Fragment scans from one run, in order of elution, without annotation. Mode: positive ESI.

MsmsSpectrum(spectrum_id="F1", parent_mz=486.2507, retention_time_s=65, peakList={70.0133: 21, 83.9961: 9, 86.0484: 13, 101.0266: 11, 102.0107: 7, 115.0452: 32, 129.0275: 7, 129.0632: 11, 130.0111: 10, 148.0255: 21, 183.1200: 17, 196.1162: 7, 197.1011: 18, 198.0963: 50, 199.0978: 8, 203.0763: 9, 209.0649: 6, 211.1173: 13, 214.1283: 10, 217.0572: 7, 226.0944: 100, 227.0978: 14, 241.0606: 12, 245.0553: 8, 258.0879: 31, 259.0729: 25, 261.1245: 9, 262.1196: 6, 276.1007: 21, 339.1903: 11, 356.1331: 19, 371.1820: 9, 373.1614: 74, 374.1630: 15, 469.2226: 7, 486.2514: 36})

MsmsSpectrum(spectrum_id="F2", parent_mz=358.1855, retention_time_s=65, peakList={70.0132: 34, 71.0156: 2, 72.0297: 2, 83.9960: 7, 84.0330: 2, 86.0485: 16, 98.0148: 5, 102.0105: 3, 110.0278: 3, 116.0299: 2, 118.0443: 2, 129.0266: 2, 129.0639: 3, 130.0115: 17, 133.0219: 2, 147.0407: 36, 148.0253: 6, 163.0414: 2, 180.0840: 6, 181.0674: 11, 183.0829: 3, 183.1192: 6, 197.1002: 2, 199.0815: 2, 208.0827: 6, 209.0653: 5, 211.1180: 4, 226.0946: 3, 227.0787: 8, 229.1304: 8, 244.1074: 47, 245.0912: 100, 246.0942: 10, 317.0332: 2, 339.1895: 5, 358.1854: 2})

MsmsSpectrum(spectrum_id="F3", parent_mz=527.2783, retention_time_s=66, peakList={70.0132: 10, 86.0488: 7, 98.0149: 8, 101.0264: 8, 110.0289: 24, 115.0453: 12, 118.0448: 8, 120.0406: 16, 126.0155: 16, 156.0438: 5, 167.0841: 7, 169.1024: 6, 195.0836: 9, 198.0967: 27, 205.0918: 9, 216.0741: 9, 226.0947: 73, 227.0925: 27, 229.1306: 7, 231.0384: 5, 295.1151: 5, 305.1445: 6, 313.1350: 18, 315.1505: 21, 316.1370: 8, 323.1568: 16, 331.1474: 6, 333.1623: 13, 410.1933: 7, 412.2094: 6, 413.1963: 14, 428.2052: 14, 430.2217: 56, 431.2234: 12, 508.2468: 5, 527.2797: 100})

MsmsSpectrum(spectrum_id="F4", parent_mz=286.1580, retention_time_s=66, peakList={70.0133: 100, 71.0156: 4, 72.0303: 2, 83.9960: 2, 84.0321: 2, 86.0490: 8, 92.9993: 1, 102.0114: 1, 109.0338: 3, 110.0294: 8, 112.9931: 2, 113.0648: 1, 120.0426: 3, 121.0431: 1, 126.0168: 3, 127.0477: 100, 128.0318: 4, 128.0505: 6, 129.0631: 3, 130.0161: 1, 132.0640: 3, 133.0230: 2, 137.0347: 6, 138.0176: 3, 141.0656: 5, 154.0431: 3, 155.0481: 26, 156.0513: 2, 173.0637: 2, 183.1203: 5, 211.0848: 2, 211.1140: 1, 223.1199: 3, 229.1313: 58, 230.1337: 5, 269.1328: 4})

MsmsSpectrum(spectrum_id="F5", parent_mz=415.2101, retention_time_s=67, peakList={70.0132: 38, 83.9962: 3, 86.0489: 11, 102.0109: 15, 110.0294: 3, 127.0473: 39, 128.0492: 3, 129.0271: 3, 129.0636: 5, 132.0638: 15, 133.0218: 2, 141.0297: 9, 141.0658: 2, 144.0293: 5, 155.0476: 100, 156.0498: 9, 159.0434: 28, 181.0667: 2, 183.1204: 3, 187.0418: 24, 197.1003: 22, 198.1046: 3, 199.0800: 4, 243.1114: 31, 244.1147: 5, 256.1087: 16, 261.1244: 5, 283.1143: 2, 284.1064: 42, 285.1087: 8, 300.1381: 4, 302.1186: 12, 318.1507: 4, 369.1993: 2, 397.1982: 2, 415.2095: 14})

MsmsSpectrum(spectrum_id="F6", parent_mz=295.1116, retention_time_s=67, peakList={83.9961: 19, 102.0104: 1, 103.0105: 8, 107.0064: 3, 110.0290: 1, 120.0406: 100, 121.0446: 8, 130.0111: 4, 131.0108: 6, 132.0113: 1, 136.0388: 5, 149.0247: 3, 165.0225: 2, 166.0546: 9, 167.0590: 1, 174.0239: 1, 186.0622: 12, 187.0645: 1, 219.1365: 1, 232.0737: 7, 278.0852: 2})

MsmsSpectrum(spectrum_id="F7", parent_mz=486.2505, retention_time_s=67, peakList={70.0132: 26, 83.9961: 8, 86.0487: 14, 101.0265: 11, 102.0110: 7, 115.0454: 30, 129.0267: 6, 129.0633: 13, 130.0114: 11, 148.0255: 21, 183.1193: 15, 196.1168: 9, 197.1009: 18, 198.0965: 48, 199.0967: 5, 203.0752: 9, 211.1181: 13, 214.1291: 11, 217.0562: 6, 226.0946: 100, 227.0960: 14, 241.0587: 12, 244.1061: 5, 245.0555: 7, 258.0877: 31, 259.0724: 29, 261.1245: 9, 262.1208: 7, 276.1008: 23, 339.1885: 12, 356.1331: 18, 371.1808: 12, 372.1785: 6, 373.1604: 69, 374.1644: 16, 486.2513: 35})

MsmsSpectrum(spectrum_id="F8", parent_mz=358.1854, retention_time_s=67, peakList={70.0133: 35, 71.0174: 2, 83.0112: 2, 83.9965: 8, 84.0326: 2, 86.0488: 16, 98.0160: 3, 102.0113: 3, 110.0295: 3, 115.0452: 3, 129.0290: 2, 129.0638: 2, 130.0112: 15, 133.0223: 3, 147.0414: 34, 148.0260: 4, 163.0421: 2, 169.0663: 2, 180.0834: 5, 181.0671: 9, 183.0824: 2, 183.1199: 9, 197.1017: 4, 199.0818: 2, 208.0829: 5, 209.0662: 4, 211.1199: 4, 226.0925: 2, 227.0798: 9, 229.1309: 5, 244.1073: 42, 245.0917: 100, 246.0947: 10, 247.0968: 2, 339.1924: 5, 358.1832: 3})

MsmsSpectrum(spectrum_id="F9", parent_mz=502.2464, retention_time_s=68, peakList={70.0132: 8, 72.0298: 5, 83.9959: 7, 86.0488: 8, 102.0112: 9, 129.0279: 11, 129.0628: 5, 130.0114: 6, 132.0638: 11, 133.0231: 44, 143.0448: 5, 147.0412: 8, 155.0470: 5, 171.0449: 11, 181.0305: 8, 182.0152: 9, 187.0790: 100, 188.0814: 12, 189.0581: 8, 197.1014: 19, 198.0594: 9, 199.0441: 22, 216.0731: 10, 217.0572: 19, 226.0593: 7, 227.0424: 8, 241.0592: 7, 243.1116: 31, 244.0711: 39, 244.1072: 13, 245.0559: 7, 261.1238: 6, 298.1233: 6, 310.0895: 5, 328.0990: 5, 356.0974: 6})

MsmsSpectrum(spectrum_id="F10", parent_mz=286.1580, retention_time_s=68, peakList={70.0130: 99, 71.0167: 5, 83.9968: 4, 84.0327: 5, 86.0491: 7, 109.0322: 3, 110.0284: 9, 112.9925: 2, 113.0656: 2, 126.0159: 3, 127.0478: 100, 128.0313: 6, 128.0499: 4, 129.0635: 2, 132.0634: 3, 133.0221: 3, 137.0331: 4, 138.0195: 2, 141.0653: 8, 154.0407: 4, 155.0481: 28, 156.0504: 4, 169.0654: 3, 173.0615: 1, 175.0854: 2, 183.1196: 5, 184.1228: 2, 211.0819: 2, 211.1189: 2, 222.0972: 2, 223.1195: 3, 227.0900: 1, 229.1309: 52, 230.1365: 6, 240.1123: 3, 269.1310: 3})

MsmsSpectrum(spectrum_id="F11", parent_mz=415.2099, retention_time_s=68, peakList={70.0134: 33, 71.0167: 3, 83.9962: 8, 86.0490: 13, 102.0107: 9, 127.0478: 33, 128.0513: 3, 129.0272: 4, 129.0635: 3, 130.0127: 2, 132.0643: 15, 141.0293: 8, 141.0659: 2, 144.0303: 4, 155.0479: 100, 156.0517: 9, 157.0621: 3, 159.0434: 26, 183.1185: 2, 187.0422: 19, 197.1008: 25, 198.1014: 3, 225.1001: 3, 227.0778: 2, 243.1118: 28, 244.1118: 5, 256.1090: 15, 257.1149: 2, 261.1212: 3, 284.1059: 41, 285.1090: 7, 300.1418: 2, 302.1187: 8, 318.1507: 4, 397.2005: 2, 415.2098: 15})

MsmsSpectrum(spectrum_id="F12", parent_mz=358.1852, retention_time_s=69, peakList={70.0136: 33, 71.0163: 2, 83.0132: 2, 83.9963: 8, 84.0327: 2, 86.0492: 15, 98.0150: 2, 101.0277: 2, 102.0104: 3, 110.0294: 3, 127.0466: 2, 129.0280: 3, 129.0640: 4, 130.0116: 14, 133.0231: 6, 147.0412: 32, 148.0255: 5, 167.0490: 2, 180.0836: 5, 181.0663: 10, 183.0831: 3, 183.1206: 5, 197.0993: 8, 199.0798: 2, 208.0815: 6, 209.0667: 4, 211.0827: 2, 211.1189: 4, 226.0958: 2, 227.0805: 6, 229.1319: 4, 244.1080: 40, 245.0914: 100, 246.0951: 9, 339.1884: 3, 358.1822: 2})

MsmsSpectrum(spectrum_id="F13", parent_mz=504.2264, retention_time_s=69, peakList={70.0135: 8, 83.9961: 9, 86.0489: 7, 102.0113: 10, 126.0171: 6, 129.0273: 10, 129.0641: 4, 130.0108: 6, 132.0642: 13, 133.0232: 47, 147.0419: 8, 155.0475: 4, 171.0449: 11, 181.0309: 8, 182.0154: 8, 187.0788: 100, 188.0808: 10, 189.0583: 8, 197.1014: 20, 198.0593: 7, 199.0440: 24, 213.0623: 4, 216.0722: 9, 217.0575: 21, 226.0571: 4, 227.0430: 10, 241.0591: 6, 243.1113: 31, 244.0708: 33, 244.1095: 12, 245.0554: 10, 270.1258: 4, 298.1228: 6, 328.0987: 7, 356.0961: 6, 373.1247: 5})

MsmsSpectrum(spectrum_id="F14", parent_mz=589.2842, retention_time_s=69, peakList={70.0129: 6, 105.0226: 4, 129.0638: 5, 147.0404: 4, 156.0427: 12, 157.0279: 5, 173.0979: 5, 185.0256: 4, 187.0783: 100, 188.0816: 9, 198.0603: 5, 202.0551: 39, 203.0391: 11, 229.1311: 4, 244.1073: 8, 257.1011: 7, 258.0906: 7, 259.0818: 10, 268.0733: 15, 275.1142: 8, 276.1011: 5, 285.1010: 68, 286.0868: 34, 286.1582: 8, 287.0887: 6, 303.1131: 44, 304.0993: 18, 356.1791: 5, 357.1639: 9, 358.1631: 4, 375.1771: 8, 384.1773: 16, 385.1628: 13, 402.1904: 6, 403.1742: 6, 589.2786: 4})

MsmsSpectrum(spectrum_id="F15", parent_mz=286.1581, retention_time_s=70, peakList={70.0134: 100, 71.0174: 4, 83.9956: 3, 84.0322: 2, 84.9925: 2, 86.0483: 9, 98.0521: 2, 102.0110: 1, 109.0329: 4, 110.0290: 11, 113.0666: 2, 116.0296: 1, 126.0153: 2, 127.0480: 98, 128.0327: 4, 128.0518: 7, 129.0639: 3, 137.0340: 7, 141.0665: 8, 144.0655: 2, 154.0486: 3, 155.0479: 28, 156.0483: 3, 167.1229: 1, 169.0670: 2, 173.0610: 2, 173.9890: 1, 183.1199: 6, 211.0842: 2, 222.0951: 2, 223.1204: 4, 227.0879: 2, 229.1312: 56, 230.1346: 6, 240.1118: 2, 269.1316: 4})

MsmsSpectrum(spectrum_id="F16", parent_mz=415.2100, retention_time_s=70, peakList={70.0132: 37, 83.9960: 4, 86.0487: 9, 102.0113: 11, 127.0481: 42, 128.0515: 4, 129.0267: 4, 129.0635: 4, 130.0106: 3, 132.0639: 17, 133.0675: 2, 141.0302: 10, 144.0303: 7, 147.0405: 4, 155.0476: 100, 156.0506: 7, 157.0608: 2, 159.0438: 29, 187.0423: 20, 197.1012: 29, 198.1029: 4, 199.0815: 3, 225.0993: 4, 227.0761: 4, 243.1120: 32, 244.1098: 9, 256.1091: 14, 261.1245: 4, 284.1069: 50, 285.1075: 5, 300.1393: 4, 302.1181: 13, 318.1499: 3, 369.1994: 2, 397.1993: 2, 415.2097: 17})

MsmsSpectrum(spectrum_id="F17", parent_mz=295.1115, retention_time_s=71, peakList={79.0043: 1, 83.9962: 18, 93.0234: 1, 95.0150: 1, 102.0110: 1, 103.0105: 8, 107.0061: 3, 110.0290: 1, 120.0405: 100, 121.0435: 9, 130.0118: 4, 131.0106: 7, 136.0421: 1, 137.0712: 1, 146.0251: 1, 149.0251: 4, 166.0540: 9, 167.0598: 1, 174.0238: 1, 186.0617: 12, 187.0658: 2, 219.1349: 4, 232.0731: 9, 233.0766: 1, 247.1346: 1, 278.0834: 2})

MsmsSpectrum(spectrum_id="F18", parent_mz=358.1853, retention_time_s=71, peakList={70.0132: 33, 83.9968: 10, 84.0329: 2, 86.0485: 19, 98.0151: 5, 102.0108: 4, 110.0291: 4, 116.0302: 3, 127.0470: 3, 129.0270: 4, 129.0641: 2, 130.0114: 18, 133.0235: 5, 141.0657: 2, 147.0413: 29, 148.0261: 7, 155.0481: 3, 163.0424: 2, 169.0666: 2, 180.0820: 4, 181.0683: 10, 182.0691: 3, 183.1194: 6, 197.1007: 8, 198.0971: 2, 199.0788: 4, 208.0803: 4, 209.0662: 4, 211.0813: 3, 211.1166: 3, 227.0801: 7, 229.1319: 6, 244.1070: 39, 245.0912: 100, 246.0946: 9, 339.1880: 4})

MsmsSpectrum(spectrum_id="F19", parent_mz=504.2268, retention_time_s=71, peakList={70.0129: 8, 72.0290: 5, 83.9963: 12, 86.0489: 7, 102.0111: 11, 126.0160: 5, 129.0268: 10, 129.0637: 4, 130.0120: 6, 132.0639: 15, 133.0229: 45, 147.0414: 8, 155.0479: 5, 171.0451: 11, 181.0314: 7, 182.0156: 7, 187.0787: 100, 188.0831: 10, 189.0584: 7, 197.1009: 19, 198.0596: 7, 199.0439: 25, 216.0739: 8, 217.0582: 19, 226.0587: 6, 227.0432: 12, 241.0599: 7, 243.1120: 33, 244.0712: 34, 244.1098: 14, 245.0557: 12, 261.1221: 4, 298.1216: 5, 328.1011: 5, 356.0965: 5, 373.1236: 7})

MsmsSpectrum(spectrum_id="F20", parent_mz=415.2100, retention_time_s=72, peakList={70.0133: 41, 71.0160: 4, 83.9962: 7, 86.0483: 12, 102.0109: 13, 110.0293: 3, 127.0477: 38, 129.0271: 3, 129.0648: 5, 130.0114: 4, 132.0636: 19, 141.0293: 10, 143.0816: 3, 144.0300: 6, 147.0421: 6, 155.0475: 100, 156.0498: 7, 159.0430: 26, 183.1192: 3, 187.0420: 24, 188.0448: 3, 197.1007: 26, 198.1028: 3, 199.0794: 3, 227.0783: 3, 243.1120: 28, 244.1094: 12, 256.1084: 14, 257.1123: 3, 261.1259: 3, 284.1064: 38, 285.1096: 5, 300.1382: 3, 302.1191: 9, 318.1494: 4, 415.2088: 13})

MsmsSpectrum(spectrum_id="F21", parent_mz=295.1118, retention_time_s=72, peakList={83.9962: 20, 102.0108: 1, 103.0106: 10, 107.0065: 3, 110.0288: 2, 120.0406: 100, 121.0437: 8, 124.0482: 1, 130.0112: 4, 131.0113: 5, 137.0711: 1, 146.0255: 1, 149.0238: 3, 166.0550: 10, 167.0581: 1, 174.0239: 2, 186.0623: 12, 187.0681: 2, 204.0761: 1, 219.1360: 3, 232.0740: 6, 278.0853: 2})

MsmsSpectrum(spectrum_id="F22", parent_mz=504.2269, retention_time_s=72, peakList={70.0135: 9, 72.0298: 6, 83.9962: 12, 86.0489: 9, 102.0110: 11, 126.0162: 6, 129.0269: 13, 130.0111: 7, 132.0642: 15, 133.0229: 53, 147.0411: 8, 154.0166: 4, 155.0476: 5, 171.0456: 12, 181.0305: 10, 182.0154: 10, 187.0790: 100, 188.0812: 9, 189.0576: 9, 197.1012: 20, 198.0599: 9, 199.0444: 29, 216.0726: 10, 217.0569: 26, 226.0583: 7, 227.0428: 13, 241.0607: 6, 243.1114: 36, 244.0706: 39, 244.1100: 13, 245.0555: 14, 298.1234: 6, 310.0880: 7, 328.0981: 10, 356.0969: 8, 373.1250: 6})

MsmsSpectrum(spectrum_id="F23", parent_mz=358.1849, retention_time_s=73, peakList={70.0133: 37, 83.0120: 3, 83.9963: 16, 84.0325: 2, 86.0488: 23, 98.0156: 2, 102.0114: 3, 110.0289: 5, 116.0298: 3, 127.0472: 6, 129.0635: 6, 130.0115: 19, 131.0157: 2, 133.0230: 6, 141.0665: 4, 147.0408: 36, 148.0264: 7, 155.0482: 4, 163.0438: 3, 167.0498: 3, 180.0837: 7, 181.0676: 16, 183.1201: 11, 184.1248: 3, 197.1013: 11, 199.0805: 3, 208.0822: 5, 209.0674: 5, 211.1192: 4, 227.0792: 9, 228.0808: 3, 229.1307: 7, 244.1073: 45, 245.0914: 100, 246.0968: 9, 339.1875: 3})

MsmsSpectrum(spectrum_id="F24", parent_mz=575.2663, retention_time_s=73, peakList={83.9962: 6, 86.0489: 13, 102.0110: 9, 129.0269: 11, 129.0632: 11, 133.0227: 52, 147.0420: 6, 171.0450: 7, 187.0423: 6, 197.1002: 12, 198.0594: 8, 199.0447: 7, 199.0793: 8, 203.1128: 7, 215.1141: 20, 216.0726: 19, 217.0580: 6, 225.0987: 8, 226.0590: 8, 226.0964: 6, 227.0789: 10, 241.0585: 11, 243.1113: 14, 244.0707: 100, 245.0730: 12, 258.0868: 7, 259.0745: 7, 310.0888: 6, 328.0992: 10, 345.1289: 6, 355.1126: 7, 356.0964: 19, 373.1248: 57, 374.1278: 11, 486.2169: 10, 573.2863: 13})

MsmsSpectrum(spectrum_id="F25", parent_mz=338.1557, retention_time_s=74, peakList={70.0137: 12, 83.9963: 54, 84.0323: 3, 86.0485: 14, 102.0111: 41, 110.0286: 5, 112.0447: 14, 115.0454: 4, 120.0395: 4, 130.0120: 50, 140.0441: 6, 148.0254: 33, 156.0428: 3, 157.0744: 18, 162.0597: 3, 176.9772: 3, 181.0676: 5, 197.1006: 5, 199.0804: 14, 209.0661: 4, 215.1141: 3, 217.0581: 3, 226.0927: 4, 227.0791: 13, 241.0593: 20, 241.1073: 46, 242.1111: 6, 244.1051: 3, 245.0557: 4, 258.1353: 60, 259.0708: 6, 259.1382: 5, 269.1049: 17, 285.1507: 7, 286.1337: 100, 287.1345: 15})

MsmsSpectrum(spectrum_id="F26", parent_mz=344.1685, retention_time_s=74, peakList={70.0131: 93, 71.0167: 6, 83.9961: 18, 84.0333: 9, 86.0484: 15, 87.0087: 6, 102.0102: 21, 104.9906: 5, 110.0290: 41, 116.0303: 8, 118.0456: 21, 120.0385: 8, 125.0329: 16, 129.0635: 22, 130.0117: 8, 150.0209: 6, 156.0434: 10, 183.0830: 49, 184.0845: 11, 185.0621: 9, 195.0479: 7, 197.1011: 6, 199.0809: 100, 200.0851: 12, 201.0952: 11, 211.0817: 8, 227.0806: 26, 229.0939: 48, 229.1328: 19, 230.0955: 11, 239.1160: 47, 247.1040: 5, 267.1158: 8, 309.1271: 30, 310.1381: 8, 344.1723: 8})

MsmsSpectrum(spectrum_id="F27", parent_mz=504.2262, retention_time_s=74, peakList={70.0130: 10, 72.0297: 7, 83.9963: 10, 86.0490: 9, 102.0109: 15, 126.0160: 8, 129.0275: 13, 130.0119: 7, 132.0645: 17, 133.0232: 59, 147.0410: 10, 154.0162: 5, 171.0454: 13, 181.0305: 9, 182.0156: 10, 187.0791: 100, 188.0814: 10, 189.0582: 8, 197.1013: 24, 198.0601: 10, 199.0443: 27, 216.0729: 12, 217.0575: 25, 226.0583: 8, 227.0423: 15, 241.0603: 8, 243.1119: 38, 244.0713: 47, 244.1096: 15, 245.0556: 13, 261.1244: 8, 298.1227: 5, 310.0874: 7, 328.1003: 8, 356.0978: 10, 373.1251: 8})

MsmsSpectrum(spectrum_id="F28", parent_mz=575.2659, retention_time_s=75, peakList={83.9960: 6, 86.0486: 14, 102.0114: 9, 129.0277: 9, 129.0636: 9, 130.0111: 6, 133.0231: 50, 147.0412: 8, 171.0452: 6, 187.0423: 7, 197.1023: 13, 198.0600: 8, 199.0450: 6, 199.0794: 8, 203.1125: 6, 215.1140: 22, 216.0725: 18, 217.0566: 7, 225.1004: 8, 226.0584: 8, 227.0791: 12, 241.0590: 9, 243.1118: 14, 244.0705: 100, 245.0728: 12, 251.1178: 7, 258.0887: 7, 258.1255: 7, 328.0986: 7, 345.1288: 7, 355.1121: 6, 356.0984: 18, 373.1245: 54, 374.1256: 11, 486.2153: 10, 573.2864: 16})

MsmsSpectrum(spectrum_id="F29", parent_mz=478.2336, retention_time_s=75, peakList={70.0135: 9, 86.0492: 7, 98.0151: 3, 102.0104: 3, 110.0277: 4, 116.0293: 8, 120.0397: 3, 126.0164: 3, 129.0639: 3, 136.0389: 3, 138.0188: 2, 156.0396: 6, 157.0994: 6, 169.0660: 6, 169.1033: 3, 171.0819: 6, 174.0460: 4, 181.0681: 3, 195.0838: 7, 197.0640: 4, 199.0803: 7, 200.0633: 5, 202.0473: 3, 213.0986: 6, 215.1137: 100, 216.1157: 13, 218.0776: 3, 223.0821: 7, 225.1007: 3, 226.0955: 3, 241.0957: 3, 314.1551: 6, 316.1722: 11, 317.1732: 3, 340.1721: 7, 358.1859: 10})

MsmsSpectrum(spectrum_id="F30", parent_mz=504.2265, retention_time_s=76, peakList={70.0128: 12, 83.9960: 18, 86.0487: 16, 102.0106: 17, 112.0340: 6, 129.0269: 19, 130.0122: 10, 132.0641: 28, 133.0230: 100, 147.0405: 12, 154.0157: 9, 171.0454: 15, 181.0323: 15, 182.0149: 14, 187.0786: 86, 188.0810: 9, 189.0586: 7, 197.1006: 35, 198.0597: 13, 199.0446: 30, 215.1137: 6, 216.0729: 17, 217.0568: 27, 226.0591: 9, 227.0425: 18, 241.0589: 12, 243.1122: 60, 244.0710: 66, 244.1093: 22, 245.0568: 20, 258.0871: 6, 261.1238: 6, 310.0868: 6, 328.1012: 13, 356.0977: 10, 373.1265: 12})

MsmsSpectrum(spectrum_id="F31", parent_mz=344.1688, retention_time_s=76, peakList={70.0132: 88, 72.0293: 6, 83.9966: 18, 84.0330: 15, 86.0490: 17, 102.0104: 15, 104.9895: 5, 110.0289: 39, 116.0313: 7, 118.0465: 15, 125.0316: 12, 129.0623: 15, 130.0111: 6, 156.0421: 6, 163.0461: 5, 167.0506: 5, 181.0663: 8, 183.0833: 53, 184.0855: 8, 185.0627: 8, 197.0989: 11, 199.0806: 100, 200.0831: 7, 201.0968: 7, 211.0807: 6, 227.0786: 29, 229.0951: 56, 229.1316: 26, 230.0910: 6, 239.1177: 32, 247.1082: 6, 267.1112: 5, 303.0702: 8, 309.1287: 18, 310.1324: 7, 344.1733: 9})

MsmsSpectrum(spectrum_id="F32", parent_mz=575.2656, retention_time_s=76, peakList={83.9960: 6, 86.0492: 9, 102.0107: 13, 129.0273: 10, 129.0637: 9, 133.0232: 51, 147.0419: 5, 171.0451: 7, 187.0795: 5, 197.1012: 13, 198.0596: 10, 199.0797: 8, 203.1113: 7, 215.1134: 18, 216.0721: 15, 217.0564: 8, 225.0997: 10, 226.0589: 6, 227.0766: 12, 241.0595: 13, 243.1114: 13, 244.0712: 100, 244.1080: 5, 245.0699: 12, 258.0875: 5, 258.1263: 6, 259.0710: 6, 328.1031: 9, 332.1680: 7, 345.1251: 7, 355.1120: 5, 356.0974: 18, 373.1249: 57, 374.1285: 12, 486.2137: 10, 573.2855: 13})

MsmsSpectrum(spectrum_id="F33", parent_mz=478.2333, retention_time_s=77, peakList={70.0135: 8, 83.9965: 3, 86.0487: 5, 102.0119: 3, 110.0273: 4, 116.0297: 8, 120.0402: 4, 129.0638: 4, 138.0179: 3, 153.0677: 5, 155.0474: 3, 156.0420: 7, 157.1008: 8, 169.0650: 9, 169.1022: 2, 171.0804: 5, 174.0440: 4, 181.0664: 3, 195.0833: 7, 197.0645: 4, 199.0813: 7, 200.0653: 5, 202.0466: 3, 213.0978: 7, 215.1138: 100, 216.1169: 12, 218.0777: 4, 223.0833: 7, 225.0977: 2, 226.0931: 3, 229.0931: 3, 314.1558: 4, 316.1729: 14, 317.1699: 2, 340.1748: 8, 358.1851: 10})

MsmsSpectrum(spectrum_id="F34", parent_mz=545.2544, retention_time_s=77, peakList={70.0136: 9, 83.9964: 2, 86.0486: 13, 102.0102: 4, 116.0296: 4, 129.0629: 7, 133.0242: 7, 144.0301: 4, 147.0411: 4, 148.0262: 2, 157.0269: 4, 157.0628: 5, 169.1014: 2, 175.0397: 5, 185.0627: 6, 187.0783: 5, 197.1017: 2, 199.0815: 4, 203.0396: 8, 203.0754: 4, 212.0765: 2, 213.0611: 15, 215.1146: 12, 227.0859: 4, 229.0952: 3, 229.1315: 5, 230.0516: 3, 230.0897: 100, 231.0931: 11, 235.0694: 5, 244.1037: 3, 284.1059: 3, 316.1350: 2, 332.1321: 9, 343.1854: 2, 543.2726: 3})

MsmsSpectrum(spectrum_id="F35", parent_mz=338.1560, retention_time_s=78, peakList={70.0137: 7, 83.9960: 47, 86.0491: 15, 98.0151: 3, 102.0112: 31, 110.0284: 4, 112.0455: 15, 115.0466: 3, 120.0404: 4, 129.0658: 5, 130.0115: 43, 140.0449: 5, 148.0255: 34, 154.0516: 3, 157.0752: 16, 158.9635: 4, 167.0478: 3, 176.9760: 3, 181.0678: 6, 197.0992: 3, 199.0793: 17, 209.0670: 5, 226.0946: 6, 227.0787: 13, 241.0601: 19, 241.1068: 47, 242.1094: 5, 245.0556: 3, 258.1351: 53, 259.0724: 8, 259.1398: 7, 269.1048: 17, 270.1097: 4, 285.1489: 5, 286.1338: 100, 287.1365: 13})

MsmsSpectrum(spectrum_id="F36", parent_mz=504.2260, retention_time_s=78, peakList={83.9963: 19, 86.0488: 13, 102.0103: 14, 112.0337: 7, 129.0273: 20, 129.0634: 7, 130.0117: 9, 132.0639: 30, 133.0230: 100, 134.0257: 6, 147.0415: 14, 171.0456: 18, 181.0308: 15, 182.0146: 17, 187.0786: 37, 197.1010: 35, 198.0595: 16, 199.0444: 25, 213.0608: 6, 216.0720: 21, 217.0565: 27, 226.0594: 12, 227.0423: 20, 227.0790: 7, 241.0589: 13, 243.1118: 65, 244.0710: 83, 244.1095: 21, 245.0564: 25, 261.1252: 9, 310.0895: 10, 328.1003: 12, 356.0973: 15, 371.1823: 6, 373.1250: 15, 374.1146: 6})

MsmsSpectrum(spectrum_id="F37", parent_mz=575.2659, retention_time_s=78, peakList={83.9962: 8, 86.0489: 12, 102.0110: 11, 129.0272: 16, 129.0644: 7, 133.0230: 59, 147.0413: 9, 187.0437: 7, 187.0789: 9, 197.1006: 16, 198.0594: 11, 199.0447: 6, 199.0806: 10, 215.1136: 28, 216.0727: 18, 217.0570: 10, 225.0990: 12, 226.0585: 9, 227.0442: 7, 227.0800: 17, 241.0591: 16, 243.1118: 19, 244.0708: 100, 244.1043: 9, 245.0722: 15, 251.1180: 7, 258.1242: 7, 259.0716: 8, 310.0894: 6, 328.0997: 9, 345.1273: 8, 356.0982: 16, 373.1240: 54, 374.1284: 8, 486.2137: 13, 573.2884: 18})

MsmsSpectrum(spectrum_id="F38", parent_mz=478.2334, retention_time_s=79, peakList={70.0124: 8, 83.9964: 3, 86.0486: 6, 110.0282: 5, 116.0294: 10, 120.0412: 4, 126.0145: 4, 129.0647: 3, 138.0186: 3, 148.0248: 4, 155.0476: 3, 156.0411: 6, 157.1006: 11, 166.0567: 3, 169.0659: 7, 171.0817: 9, 183.0826: 4, 185.1013: 3, 195.0845: 10, 197.0640: 4, 197.1023: 3, 199.0805: 6, 200.0667: 3, 201.0936: 3, 213.1001: 7, 215.1144: 100, 216.1159: 14, 218.0797: 4, 223.0843: 10, 226.0952: 3, 241.0965: 3, 314.1550: 7, 316.1705: 14, 340.1741: 9, 358.1850: 13, 394.1879: 3})

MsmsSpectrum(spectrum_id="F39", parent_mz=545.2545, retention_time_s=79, peakList={70.0125: 11, 84.0320: 3, 86.0487: 16, 116.0309: 4, 129.0642: 8, 130.0104: 3, 133.0232: 8, 144.0306: 3, 157.0275: 5, 157.0627: 4, 175.0423: 5, 185.0620: 8, 186.0619: 2, 187.0791: 6, 195.0464: 2, 199.0816: 3, 203.0397: 10, 203.0754: 5, 212.0763: 2, 213.0617: 18, 215.1130: 12, 226.0938: 3, 227.0796: 3, 229.1322: 6, 230.0544: 5, 230.0899: 100, 231.0939: 11, 235.0689: 5, 240.1113: 2, 244.1080: 4, 272.1421: 2, 302.1169: 2, 316.1721: 3, 332.1307: 11, 333.1330: 2, 543.2753: 3})

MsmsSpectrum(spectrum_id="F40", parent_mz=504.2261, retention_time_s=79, peakList={70.0131: 6, 83.9962: 16, 86.0489: 16, 102.0109: 14, 112.0335: 7, 129.0278: 21, 129.0638: 7, 130.0119: 11, 132.0638: 25, 133.0229: 100, 147.0412: 12, 154.0160: 6, 155.0473: 6, 171.0448: 7, 181.0307: 10, 182.0162: 14, 187.0779: 13, 197.1011: 35, 198.0598: 11, 199.0441: 20, 213.0621: 6, 216.0734: 17, 217.0568: 16, 226.0579: 8, 227.0420: 14, 232.0944: 8, 241.0597: 13, 243.1120: 56, 244.0707: 71, 244.1101: 16, 245.0565: 15, 261.1233: 8, 310.0882: 7, 328.0981: 11, 356.0960: 8, 373.1256: 9})

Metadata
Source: Pseudomonas fluorescens
MS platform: impact HD
Preparation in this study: Culture extracts by C18 SPE, resuspended in 80% methanol with amitriptyline standard; UltiMate 3000 UPLC, Kinetex C18 column (50x2.1 mm), Maxis Q-TOF, ESI positive, 5-100% acetonitrile gradient.
Strain: DSM 106121
Extract: water
Medium: DSMZ medium 535
Setting: growth temperature 28 C
Study: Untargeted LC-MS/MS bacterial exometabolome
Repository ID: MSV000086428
